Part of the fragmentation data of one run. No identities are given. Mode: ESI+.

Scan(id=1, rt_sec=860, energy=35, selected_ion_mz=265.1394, x=[145.0173, 162.8326, 180.0146, 181.0181, 220.8922, 248.1838, 249.1876], intensity=[9.2, 45.7, 96.5, 5.4, 6.8, 100.0, 9.5])

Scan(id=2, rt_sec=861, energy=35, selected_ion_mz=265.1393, x=[127.0385, 145.0112, 163.0476, 180.0059, 181.1572, 220.8630, 248.0979, 249.1755], intensity=[3.1, 15.5, 43.3, 91.7, 4.1, 6.7, 100.0, 8.2])

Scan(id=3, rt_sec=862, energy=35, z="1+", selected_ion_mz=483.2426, x=[253.1186], intensity=[100.0])

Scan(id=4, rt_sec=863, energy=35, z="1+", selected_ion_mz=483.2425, x=[253.1066], intensity=[100.0])

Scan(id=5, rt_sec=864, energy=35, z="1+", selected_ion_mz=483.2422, x=[253.1159], intensity=[100.0])

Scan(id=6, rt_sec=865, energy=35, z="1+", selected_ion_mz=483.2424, x=[253.0787], intensity=[100.0])

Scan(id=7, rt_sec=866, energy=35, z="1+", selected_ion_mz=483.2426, x=[253.1595], intensity=[100.0])

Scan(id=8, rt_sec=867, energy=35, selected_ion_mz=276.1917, x=[231.1021], intensity=[100.0])

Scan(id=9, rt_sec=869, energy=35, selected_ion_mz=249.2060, x=[101.0790, 114.9325, 117.0619, 173.0338, 174.0492, 174.9760, 230.2584, 231.0522], intensity=[5.8, 32.4, 10.9, 100.0, 5.0, 7.1, 6.5, 6.6])

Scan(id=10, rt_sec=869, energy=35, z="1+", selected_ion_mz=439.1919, x=[260.2563, 271.2126, 324.9186, 421.4520, 422.1256], intensity=[40.1, 3.4, 8.1, 15.3, 100.0])

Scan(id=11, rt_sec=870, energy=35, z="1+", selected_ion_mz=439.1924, x=[260.1472, 324.9402, 422.1140], intensity=[34.9, 9.1, 100.0])

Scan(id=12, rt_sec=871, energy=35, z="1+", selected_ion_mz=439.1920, x=[162.9313, 260.0128, 324.9670, 421.3362, 422.0858], intensity=[3.1, 47.3, 8.1, 13.7, 100.0])

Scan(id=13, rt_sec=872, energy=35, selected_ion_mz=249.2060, x=[101.0676, 114.9659, 117.0612, 173.0226, 174.2111, 175.0950, 230.2481, 231.0424], intensity=[4.8, 31.2, 13.4, 100.0, 3.6, 6.7, 4.0, 4.7])

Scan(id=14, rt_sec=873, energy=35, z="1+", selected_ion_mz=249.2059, x=[101.0304, 114.9502, 116.9331, 173.0291, 174.1279, 175.0816, 231.1083], intensity=[5.8, 34.2, 13.2, 100.0, 4.8, 6.5, 4.8])

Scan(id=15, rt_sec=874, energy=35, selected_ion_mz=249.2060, x=[101.1019, 114.9455, 117.0878, 173.0252, 174.0742, 175.0008, 204.0775, 231.2057], intensity=[5.2, 34.2, 12.0, 100.0, 5.2, 7.0, 3.5, 4.8])

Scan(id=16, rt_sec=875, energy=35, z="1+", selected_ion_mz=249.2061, x=[100.9176, 114.9796, 117.0797, 173.0378, 174.0567, 174.9984, 231.0444], intensity=[4.4, 33.7, 13.9, 100.0, 6.5, 6.1, 5.9])

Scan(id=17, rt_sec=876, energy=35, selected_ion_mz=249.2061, x=[100.9804, 114.9482, 117.1556, 173.0307, 174.0928, 175.0562, 231.2171], intensity=[5.9, 30.5, 11.2, 100.0, 5.5, 9.2, 4.8])

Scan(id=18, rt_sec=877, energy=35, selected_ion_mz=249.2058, x=[101.0563, 114.9523, 117.0808, 173.0411, 173.9122, 175.0070, 231.1021], intensity=[5.8, 31.9, 8.6, 100.0, 4.3, 6.4, 5.3])

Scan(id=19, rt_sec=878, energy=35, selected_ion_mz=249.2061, x=[101.0729, 114.9399, 117.0321, 172.9797, 174.0651, 175.0958, 230.1326, 230.9729], intensity=[6.0, 31.7, 11.3, 100.0, 6.0, 6.6, 3.5, 5.7])

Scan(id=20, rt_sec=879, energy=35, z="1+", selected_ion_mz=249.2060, x=[100.9647, 114.9427, 117.0665, 173.0466, 175.1274, 231.1229], intensity=[4.8, 33.0, 11.5, 100.0, 6.9, 7.0])

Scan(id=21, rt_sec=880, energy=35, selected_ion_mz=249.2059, x=[101.0123, 115.0113, 117.1113, 173.0639, 174.1556, 174.9791, 231.0638], intensity=[5.8, 32.5, 13.3, 100.0, 3.8, 6.1, 6.3])

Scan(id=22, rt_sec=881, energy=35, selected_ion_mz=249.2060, x=[101.0515, 114.9529, 117.0798, 173.0295, 174.0459, 175.0228, 230.1505, 231.1271], intensity=[5.7, 33.0, 13.1, 100.0, 4.7, 7.7, 4.2, 4.9])

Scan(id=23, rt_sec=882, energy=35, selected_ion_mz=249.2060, x=[101.0668, 114.9873, 117.0615, 173.0376, 174.1374, 175.1109, 230.9732], intensity=[4.7, 36.0, 12.3, 100.0, 4.4, 7.0, 6.2])

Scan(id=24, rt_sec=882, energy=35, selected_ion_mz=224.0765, x=[188.6760, 206.9043, 207.9381], intensity=[3.4, 100.0, 3.9])

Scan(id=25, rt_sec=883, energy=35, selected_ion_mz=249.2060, x=[100.9969, 115.0064, 117.0928, 173.0054, 174.1680, 175.1439, 231.0266], intensity=[6.6, 30.9, 11.4, 100.0, 5.6, 4.5, 3.3])

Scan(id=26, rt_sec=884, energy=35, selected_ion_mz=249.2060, x=[100.9858, 115.0218, 117.0898, 173.0118, 174.1299, 175.0868, 231.0719], intensity=[6.5, 34.2, 12.2, 100.0, 4.3, 6.4, 4.8])

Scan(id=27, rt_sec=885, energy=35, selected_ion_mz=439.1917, x=[145.0309, 163.0062, 260.0207, 324.9410, 420.0298, 421.6528, 422.3250], intensity=[6.8, 12.6, 100.0, 28.2, 3.1, 3.2, 5.9])

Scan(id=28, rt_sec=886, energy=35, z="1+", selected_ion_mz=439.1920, x=[145.0800, 162.9571, 260.0010, 261.1313, 325.0027, 421.2914, 422.1528], intensity=[6.1, 10.7, 100.0, 3.8, 27.3, 4.9, 7.9])

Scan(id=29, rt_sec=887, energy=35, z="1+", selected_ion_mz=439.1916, x=[145.1057, 162.9509, 259.9443, 261.0117, 324.9066, 421.2939, 422.0903], intensity=[4.5, 11.6, 100.0, 4.6, 27.8, 4.8, 9.8])

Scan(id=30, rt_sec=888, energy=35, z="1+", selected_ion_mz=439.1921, x=[145.1521, 162.9019, 259.9887, 261.0756, 319.1255, 324.9117, 421.2361, 422.0204], intensity=[5.4, 11.0, 100.0, 3.4, 3.1, 28.4, 3.7, 11.9])

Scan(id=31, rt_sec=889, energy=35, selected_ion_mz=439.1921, x=[144.9206, 162.9912, 259.9865, 261.0890, 324.9556, 420.9722, 421.9928], intensity=[3.9, 8.9, 100.0, 5.9, 26.8, 3.3, 16.6])

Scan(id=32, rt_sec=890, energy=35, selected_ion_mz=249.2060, x=[101.0374, 115.0102, 116.9232, 173.0027, 174.0596, 175.0257, 231.1047], intensity=[5.6, 33.6, 13.7, 100.0, 5.5, 7.2, 4.4])

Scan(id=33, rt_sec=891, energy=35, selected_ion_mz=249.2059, x=[101.0298, 114.9549, 117.0241, 173.0322, 174.1514, 175.1543, 230.9701], intensity=[6.7, 33.0, 12.4, 100.0, 4.9, 6.5, 4.6])

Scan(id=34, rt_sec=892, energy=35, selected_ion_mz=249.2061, x=[101.0979, 114.9635, 116.9696, 173.0447, 173.9937, 175.0824, 230.2170, 231.0395], intensity=[6.9, 32.3, 14.6, 100.0, 3.7, 6.2, 3.9, 3.9])

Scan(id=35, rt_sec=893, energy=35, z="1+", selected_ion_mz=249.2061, x=[101.0268, 114.9737, 117.0633, 173.0199, 174.0190, 175.0416, 230.1775, 231.0034], intensity=[5.6, 30.3, 10.8, 100.0, 5.4, 7.5, 3.1, 4.8])

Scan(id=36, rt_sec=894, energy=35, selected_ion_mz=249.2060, x=[100.9842, 114.9829, 117.0852, 173.0659, 174.1622, 175.1400, 230.2805, 231.0614], intensity=[7.0, 33.5, 12.0, 100.0, 6.3, 5.9, 3.0, 4.8])

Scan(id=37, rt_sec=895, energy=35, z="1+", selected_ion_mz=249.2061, x=[101.0179, 115.0031, 116.9709, 172.9950, 173.9767, 175.0461, 231.0503], intensity=[4.2, 29.0, 10.9, 100.0, 4.4, 5.5, 3.2])

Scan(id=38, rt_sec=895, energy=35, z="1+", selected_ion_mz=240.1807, x=[195.1388, 196.1891], intensity=[100.0, 7.3])

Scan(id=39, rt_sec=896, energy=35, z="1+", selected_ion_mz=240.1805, x=[195.1362, 196.0825], intensity=[100.0, 7.3])

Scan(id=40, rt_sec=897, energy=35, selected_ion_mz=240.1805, x=[195.1353, 196.0750], intensity=[100.0, 7.1])

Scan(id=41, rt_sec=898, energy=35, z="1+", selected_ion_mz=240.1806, x=[195.1615, 196.0956], intensity=[100.0, 6.9])

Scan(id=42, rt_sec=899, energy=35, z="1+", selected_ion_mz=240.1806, x=[195.1209, 196.1280], intensity=[100.0, 7.3])

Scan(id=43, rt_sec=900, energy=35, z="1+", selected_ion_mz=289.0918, x=[127.0298], intensity=[100.0])

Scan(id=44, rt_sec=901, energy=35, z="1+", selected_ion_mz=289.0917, x=[127.0167], intensity=[100.0])

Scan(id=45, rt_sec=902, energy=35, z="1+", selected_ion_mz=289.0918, x=[127.0173, 128.0312], intensity=[100.0, 3.2])

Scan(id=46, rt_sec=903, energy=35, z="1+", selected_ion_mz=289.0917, x=[126.9931], intensity=[100.0])

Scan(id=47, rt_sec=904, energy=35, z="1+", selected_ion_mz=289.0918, x=[127.0220], intensity=[100.0])

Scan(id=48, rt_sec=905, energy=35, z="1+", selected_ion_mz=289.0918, x=[126.9632], intensity=[100.0])

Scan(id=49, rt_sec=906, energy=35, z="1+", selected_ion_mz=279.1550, x=[162.8636, 180.1505, 262.0822, 263.0895], intensity=[4.1, 6.8, 100.0, 8.4])

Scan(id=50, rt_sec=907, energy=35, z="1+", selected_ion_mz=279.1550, x=[162.9882, 180.0336, 262.0510, 263.1094], intensity=[4.1, 6.2, 100.0, 9.7])

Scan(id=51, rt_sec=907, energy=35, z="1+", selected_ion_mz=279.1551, x=[162.9223, 180.0221, 262.0830, 263.1775], intensity=[3.8, 6.4, 100.0, 9.4])

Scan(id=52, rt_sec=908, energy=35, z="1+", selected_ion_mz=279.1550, x=[162.8834, 180.1096, 262.0623, 263.2175], intensity=[4.1, 7.4, 100.0, 9.5])

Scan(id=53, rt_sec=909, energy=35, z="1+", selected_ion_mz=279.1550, x=[162.9128, 180.1244, 262.1161, 263.1694], intensity=[3.9, 7.2, 100.0, 9.1])

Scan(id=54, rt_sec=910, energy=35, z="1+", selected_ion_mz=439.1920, x=[242.1232, 260.1299, 325.0211, 422.0547, 423.1367], intensity=[3.9, 100.0, 16.3, 93.1, 4.0])

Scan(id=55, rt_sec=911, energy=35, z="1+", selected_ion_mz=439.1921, x=[242.1707, 260.0659, 261.1829, 324.9899, 422.0268, 423.1810], intensity=[5.2, 100.0, 3.4, 15.9, 87.8, 7.8])

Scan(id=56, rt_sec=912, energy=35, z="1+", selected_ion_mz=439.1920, x=[242.2004, 260.0558, 261.1315, 324.8565, 421.3701, 422.1322, 423.2034], intensity=[5.9, 100.0, 4.4, 22.4, 13.9, 71.0, 6.2])

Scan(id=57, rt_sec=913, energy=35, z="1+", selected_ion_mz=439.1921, x=[163.0952, 242.0641, 260.1102, 261.2155, 324.9299, 422.0695, 423.3002], intensity=[3.1, 5.8, 100.0, 3.7, 18.0, 78.3, 6.5])

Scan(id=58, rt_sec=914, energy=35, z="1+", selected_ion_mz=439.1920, x=[242.1322, 260.0426, 261.1518, 324.9434, 422.0310, 423.1532], intensity=[5.3, 100.0, 4.5, 16.6, 95.5, 5.5])

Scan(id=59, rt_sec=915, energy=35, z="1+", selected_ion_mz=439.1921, x=[242.1273, 260.1175, 261.2394, 309.1783, 324.9183, 421.3965, 422.1386, 423.1996], intensity=[7.8, 100.0, 4.2, 3.8, 17.8, 10.2, 80.3, 4.6])

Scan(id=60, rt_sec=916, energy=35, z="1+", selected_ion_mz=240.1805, x=[195.0837, 196.0832], intensity=[100.0, 7.7])

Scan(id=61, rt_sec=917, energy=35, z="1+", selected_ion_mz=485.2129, x=[158.0048, 166.0133, 320.0226], intensity=[100.0, 6.6, 16.5])

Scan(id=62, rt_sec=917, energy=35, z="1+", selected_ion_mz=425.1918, x=[166.0402], intensity=[100.0])

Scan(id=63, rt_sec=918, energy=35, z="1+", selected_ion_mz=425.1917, x=[166.0529], intensity=[100.0])

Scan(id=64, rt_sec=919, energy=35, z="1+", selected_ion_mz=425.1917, x=[166.0443], intensity=[100.0])

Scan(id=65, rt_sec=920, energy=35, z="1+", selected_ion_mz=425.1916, x=[166.0450], intensity=[100.0])

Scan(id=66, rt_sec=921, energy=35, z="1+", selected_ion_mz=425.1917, x=[166.0497], intensity=[100.0])

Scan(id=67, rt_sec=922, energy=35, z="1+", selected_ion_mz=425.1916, x=[166.0782], intensity=[100.0])

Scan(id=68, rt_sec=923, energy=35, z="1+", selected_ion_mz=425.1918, x=[166.0610], intensity=[100.0])

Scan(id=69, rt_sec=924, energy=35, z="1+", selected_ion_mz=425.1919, x=[166.0338], intensity=[100.0])

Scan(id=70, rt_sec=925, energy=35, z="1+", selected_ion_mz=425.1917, x=[166.0241], intensity=[100.0])

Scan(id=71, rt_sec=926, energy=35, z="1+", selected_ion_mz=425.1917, x=[166.0725], intensity=[100.0])

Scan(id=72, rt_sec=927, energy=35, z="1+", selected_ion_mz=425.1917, x=[166.0254], intensity=[100.0])

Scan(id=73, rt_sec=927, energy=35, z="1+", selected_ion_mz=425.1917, x=[166.0586], intensity=[100.0])

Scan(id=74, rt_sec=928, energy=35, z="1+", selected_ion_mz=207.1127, x=[88.9698, 133.0682, 145.0686, 151.0681, 189.0821], intensity=[25.1, 47.3, 28.5, 100.0, 4.1])

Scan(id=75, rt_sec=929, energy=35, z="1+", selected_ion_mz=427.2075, x=[166.0604, 167.0647], intensity=[100.0, 5.7])

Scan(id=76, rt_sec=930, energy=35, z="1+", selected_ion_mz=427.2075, x=[166.0471], intensity=[100.0])

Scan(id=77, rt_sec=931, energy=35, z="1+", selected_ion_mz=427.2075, x=[166.0529], intensity=[100.0])

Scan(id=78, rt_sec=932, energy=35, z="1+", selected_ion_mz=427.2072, x=[166.0694], intensity=[100.0])

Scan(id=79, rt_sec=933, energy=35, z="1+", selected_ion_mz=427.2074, x=[166.0479], intensity=[100.0])

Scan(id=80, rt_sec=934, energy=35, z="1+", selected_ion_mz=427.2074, x=[166.1684], intensity=[100.0])

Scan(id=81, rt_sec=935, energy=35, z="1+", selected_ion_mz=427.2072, x=[166.0813, 167.0767], intensity=[100.0, 3.7])

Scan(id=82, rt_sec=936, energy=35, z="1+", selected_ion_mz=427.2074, x=[166.0827, 167.1746], intensity=[100.0, 6.3])

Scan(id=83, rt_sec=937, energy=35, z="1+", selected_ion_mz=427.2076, x=[166.0305, 167.1216], intensity=[100.0, 13.3])

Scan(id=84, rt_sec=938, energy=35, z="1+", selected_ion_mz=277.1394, x=[162.9081, 260.0473, 261.1052], intensity=[9.1, 100.0, 8.7])

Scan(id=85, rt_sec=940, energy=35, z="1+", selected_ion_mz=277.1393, x=[162.8751, 260.1490, 261.1507], intensity=[9.0, 100.0, 7.8])

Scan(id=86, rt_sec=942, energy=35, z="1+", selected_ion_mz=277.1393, x=[162.9347, 260.0332, 261.0657], intensity=[8.7, 100.0, 8.9])

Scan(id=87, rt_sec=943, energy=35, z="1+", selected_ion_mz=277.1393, x=[162.9636, 260.0169, 261.1760], intensity=[8.9, 100.0, 8.9])

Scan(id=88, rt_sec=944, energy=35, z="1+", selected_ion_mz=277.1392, x=[162.8661, 260.0681, 261.1324], intensity=[9.9, 100.0, 9.5])

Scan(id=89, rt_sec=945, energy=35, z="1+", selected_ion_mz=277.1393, x=[162.8657, 259.9517, 261.1016], intensity=[9.4, 100.0, 8.7])

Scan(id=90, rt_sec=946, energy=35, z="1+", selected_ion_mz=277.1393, x=[162.9127, 260.0071, 261.0592], intensity=[8.3, 100.0, 8.8])

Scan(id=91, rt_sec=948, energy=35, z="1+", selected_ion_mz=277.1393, x=[162.9383, 260.1238, 261.1210], intensity=[10.6, 100.0, 7.8])

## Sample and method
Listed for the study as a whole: Lotus japonicus, blank sample
MS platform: LTQ-FT (Thermo Fisher Scientific)
Sample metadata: ecotype: MG-20; tissue: flower; organism: Lotus japonicus
Study: Lotus japonicus flower metabolite analysis
